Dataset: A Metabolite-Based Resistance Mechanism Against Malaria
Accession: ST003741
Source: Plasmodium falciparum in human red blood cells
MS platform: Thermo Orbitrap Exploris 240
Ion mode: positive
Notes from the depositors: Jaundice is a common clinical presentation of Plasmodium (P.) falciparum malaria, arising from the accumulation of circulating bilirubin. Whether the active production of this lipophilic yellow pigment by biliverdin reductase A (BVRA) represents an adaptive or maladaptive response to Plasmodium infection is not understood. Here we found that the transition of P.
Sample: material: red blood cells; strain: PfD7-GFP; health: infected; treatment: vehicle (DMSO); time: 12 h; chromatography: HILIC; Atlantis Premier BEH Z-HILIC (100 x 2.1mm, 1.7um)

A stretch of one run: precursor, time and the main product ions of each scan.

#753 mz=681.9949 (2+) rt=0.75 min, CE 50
156.8476	100.0
259.9488	93.3
303.5651	97.6
419.8265	98.8
790.7752	95.6

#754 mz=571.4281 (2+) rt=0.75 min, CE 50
129.1115	77.6
133.0860	100.0
135.1698	74.5
149.3326	75.2
301.4678	76.0
725.9116	88.6
954.7715	88.4

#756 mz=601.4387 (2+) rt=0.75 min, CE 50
133.0859	100.0
143.0230	53.1
150.8868	54.0
155.6001	47.6
166.1679	43.2
228.4347	84.2
325.8268	47.7
359.4379	47.9
378.8570	46.6
605.0566	61.2

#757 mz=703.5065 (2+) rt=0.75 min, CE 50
414.2366	84.2
545.3069	100.0

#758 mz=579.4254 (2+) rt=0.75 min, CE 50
133.0856	100.0
146.7388	53.5
177.1127	71.6
228.4239	57.9
401.9186	49.8
451.6093	58.7
1124.0748	62.2

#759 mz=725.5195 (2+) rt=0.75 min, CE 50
678.7818	100.0
759.0983	81.6
872.8570	81.6

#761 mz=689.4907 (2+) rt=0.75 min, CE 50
172.0918	68.2
280.8857	73.2
450.2217	74.8
462.6963	72.4
554.9952	80.0
597.7284	100.0
1185.1454	84.6

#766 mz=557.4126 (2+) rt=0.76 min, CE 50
133.0859	100.0
192.3697	50.1
256.4029	55.6
536.9976	61.0
576.3601	55.9
577.8546	52.6
1060.4631	59.8

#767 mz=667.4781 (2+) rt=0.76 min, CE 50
228.4308	100.0
247.4769	78.1
253.6375	72.0

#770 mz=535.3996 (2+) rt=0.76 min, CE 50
141.4988	85.3
195.5704	74.5
777.3752	100.0

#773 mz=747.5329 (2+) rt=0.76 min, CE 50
198.1316	81.6
228.4297	87.7
286.7833	90.0
327.9972	73.9
524.1798	100.0
589.5635	94.1
859.5247	75.3
1182.0667	91.4

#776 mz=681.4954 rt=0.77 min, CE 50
73.0287	60.6
89.0599	100.0
114.8519	35.8
133.0857	44.9
307.2989	35.0
375.7010	34.3
511.1584	40.3
552.3293	41.9
574.3249	38.8
